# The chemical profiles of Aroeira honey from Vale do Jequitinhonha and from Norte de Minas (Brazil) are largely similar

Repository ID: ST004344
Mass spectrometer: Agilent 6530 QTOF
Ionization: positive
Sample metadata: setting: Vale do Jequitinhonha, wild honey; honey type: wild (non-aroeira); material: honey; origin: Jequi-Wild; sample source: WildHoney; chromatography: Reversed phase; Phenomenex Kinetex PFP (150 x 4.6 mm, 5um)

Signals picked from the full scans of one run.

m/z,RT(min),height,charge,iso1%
265.022,3.95,1.5e3,-,-
342.157,3.95,1.2e3,-,-
145.010,3.95,1.1e3,-,-
152.031,3.95,8.8e2,-,-
235.008,3.96,9.4e2,-,-
312.137,3.97,9.8e2,-,-
235.012,3.97,8.8e2,-,-
124.038,3.98,1.1e3,-,-
116.931,3.98,1.1e3,-,-
216.123,3.98,1.1e3,-,-
127.074,3.98,1.1e3,-,-
312.132,4.00,1.2e3,-,-
149.059,4.01,1.3e3,-,-
236.150,4.01,9.4e2,-,-
341.267,4.01,8.9e2,-,-
114.065,4.01,1.4e3,-,-
158.999,4.01,1.2e3,-,-
166.960,4.02,1.4e3,-,-
301.192,4.03,1.1e3,-,-
102.946,4.03,9.9e2,-,-
243.943,4.03,8.7e2,-,-
381.098,4.04,1.5e3,-,-
114.948,4.04,1.5e3,-,-
304.073,4.04,1.1e3,-,-
332.987,4.04,1.1e3,-,-
392.287,4.04,1.1e3,-,-
134.942,4.04,1.0e3,-,-
170.996,4.05,1.6e3,-,-
193.930,4.05,1.0e3,-,-
158.995,4.06,1.3e3,-,-
345.059,4.06,1.1e3,-,-
130.991,4.06,9.6e2,-,-
133.050,4.07,1.1e3,-,-
140.986,4.07,1.5e3,-,-
254.993,4.07,9.9e2,-,-
145.050,4.07,9.8e2,-,-
140.956,4.08,2.0e3,-,-
215.138,4.08,1.5e3,-,-
141.005,4.08,1.2e3,-,-
255.269,4.08,9.9e2,-,-
174.968,4.08,9.4e2,-,-
154.907,4.08,9.3e2,-,-
121.029,4.09,2.4e3,-,-
160.133,4.09,1.4e3,-,-
180.974,4.09,1.4e3,-,-
250.088,4.09,1.1e3,-,-
207.029,4.09,1.0e3,-,-
172.989,4.10,9.9e2,-,-
231.083,4.11,1.4e3,-,-
312.140,4.11,1.2e3,-,-
145.006,4.11,1.0e3,-,-
112.050,4.11,9.2e2,-,-
142.948,4.12,1.1e3,-,-
366.110,4.12,9.9e2,-,-
414.270,4.12,2.2e3,-,-
265.024,4.14,1.8e3,-,-
382.149,4.14,1.0e3,-,-
245.072,4.15,1.3e3,-,-
235.012,4.15,1.2e3,-,-
133.046,4.15,9.1e2,-,-
267.060,4.16,1.4e3,-,-
150.981,4.16,1.1e3,-,-
229.159,4.16,8.8e2,-,-
215.139,4.17,1.9e3,-,-
316.996,4.17,1.9e3,-,-
161.040,4.17,1.0e3,-,-
137.964,4.18,1.4e3,-,-
143.000,4.18,9.2e2,-,-
132.101,4.18,9.1e2,-,-
162.962,4.18,1.2e3,-,-
142.906,4.18,1.0e3,-,-
143.034,4.18,9.6e2,-,-
105.034,4.19,1.3e3,-,-
347.093,4.19,1.2e3,-,-
231.076,4.20,1.4e3,-,-
141.002,4.20,1.3e3,-,-
163.000,4.20,9.2e2,-,-
113.060,4.21,1.2e3,-,-
189.045,4.21,1.0e3,-,-
159.051,4.21,9.7e2,-,-
258.134,4.21,8.9e2,-,-
247.048,4.22,2.1e3,-,-
100.933,4.22,1.8e3,-,-
165.000,4.22,1.3e3,-,-
185.044,4.22,9.0e2,-,-
129.021,4.23,1.7e3,-,-
122.057,4.23,1.3e3,-,-
162.959,4.23,1.3e3,-,-
152.980,4.23,1.1e3,-,-
353.039,4.23,8.9e2,-,-
273.095,4.23,2.5e3,1,15
227.000,4.23,1.8e3,-,-
241.029,4.23,1.3e3,-,-
172.989,4.23,1.1e3,-,-
337.048,4.23,1.1e3,-,-
415.079,4.23,9.3e2,-,-
119.035,4.23,9.3e2,-,-
327.073,4.24,1.3e3,-,-
192.973,4.24,9.0e2,-,-
381.101,4.25,1.4e3,-,-
144.102,4.25,1.0e3,-,-
332.988,4.25,9.4e2,-,-
229.155,4.26,2.4e3,-,-
146.085,4.27,9.5e2,-,-
240.943,4.28,2.5e3,-,-
244.942,4.28,1.8e3,-,-
100.957,4.28,1.6e3,-,-
137.062,4.29,2.8e3,-,-
122.097,4.30,3.3e3,-,-
122.967,4.30,1.6e3,-,-
170.997,4.30,1.5e3,-,-
255.269,4.30,1.2e3,-,-
150.112,4.30,1.0e3,-,-
138.964,4.31,2.8e3,-,-
137.064,4.31,2.2e3,-,-
315.157,4.31,1.8e3,-,-
273.185,4.31,1.5e3,-,-
145.006,4.31,1.2e3,-,-
114.065,4.32,1.4e3,-,-
109.102,4.32,1.0e3,-,-
924.016,4.33,9.8e2,-,-
196.952,4.33,8.7e2,-,-
234.150,4.34,1.5e3,-,-
252.956,4.34,9.2e2,-,-
332.986,4.34,9.7e2,-,-
130.052,4.34,8.9e2,-,-
167.035,4.36,1.3e3,-,-
382.148,4.36,1.2e3,-,-
353.304,4.36,1.1e3,-,-
254.994,4.36,9.6e2,-,-
309.123,4.36,9.1e2,-,-
116.932,4.37,1.5e3,-,-
160.134,4.39,2.1e3,-,-
279.160,4.39,1.9e3,-,-
198.932,4.39,9.5e2,-,-
391.285,4.40,2.7e3,-,-
134.943,4.40,1.0e3,-,-
129.055,4.41,9.9e2,-,-
144.982,4.41,9.4e2,-,-
126.968,4.42,1.0e3,-,-
122.096,4.44,2.5e3,-,-
297.239,4.44,1.7e3,-,-
167.032,4.44,1.1e3,-,-
109.102,4.44,1.1e3,-,-
235.014,4.44,9.5e2,-,-
140.986,4.44,9.3e2,-,-
109.945,4.45,1.9e3,-,-
152.984,4.45,1.2e3,-,-
245.079,4.45,1.1e3,-,-
241.030,4.45,1.0e3,-,-
123.045,4.45,9.5e2,-,-
329.173,4.45,2.2e3,-,-
104.010,4.45,1.3e3,-,-
273.187,4.45,1.1e3,-,-
180.975,4.46,1.1e3,-,-
461.146,4.47,1.6e3,1,38
234.148,4.47,1.2e3,-,-
130.992,4.47,9.0e2,-,-
142.907,4.48,9.5e2,-,-
419.317,4.49,1.1e3,-,-
341.267,4.50,1.1e3,-,-
124.992,4.50,9.6e2,-,-
126.056,4.51,1.5e3,-,-
167.035,4.51,1.2e3,-,-
102.944,4.52,1.4e3,-,-
207.033,4.53,1.0e3,-,-
157.008,4.54,1.7e3,-,-
234.151,4.54,1.5e3,-,-
275.111,4.55,2.1e3,-,-
122.966,4.55,1.4e3,-,-
327.071,4.55,1.2e3,-,-
347.089,4.55,1.1e3,-,-
106.973,4.55,1.1e3,-,-
366.115,4.55,1.3e3,-,-
345.136,4.55,1.1e3,-,-
107.067,4.55,1.0e3,-,-
166.086,4.55,1.0e3,-,-
110.032,4.55,9.9e2,-,-
234.908,4.55,9.5e2,-,-
297.243,4.55,8.9e2,-,-
219.048,4.56,2.2e3,-,-
126.951,4.57,1.1e3,-,-
309.126,4.57,1.0e3,-,-
122.948,4.57,9.6e2,-,-
127.073,4.58,1.4e3,-,-
140.954,4.59,1.8e3,-,-
218.932,4.59,1.2e3,-,-
241.027,4.59,1.1e3,-,-
255.272,4.59,8.7e2,-,-
445.797,4.60,1.1e3,-,-
216.125,4.60,1.0e3,-,-
250.087,4.61,9.2e2,-,-
301.180,4.61,1.2e3,-,-
235.012,4.61,1.0e3,-,-
105.033,4.61,9.7e2,-,-
316.139,4.62,1.2e3,-,-
120.954,4.63,2.2e3,-,-
329.088,4.63,1.6e3,-,-
115.039,4.63,1.4e3,-,-
102.945,4.63,9.8e2,-,-
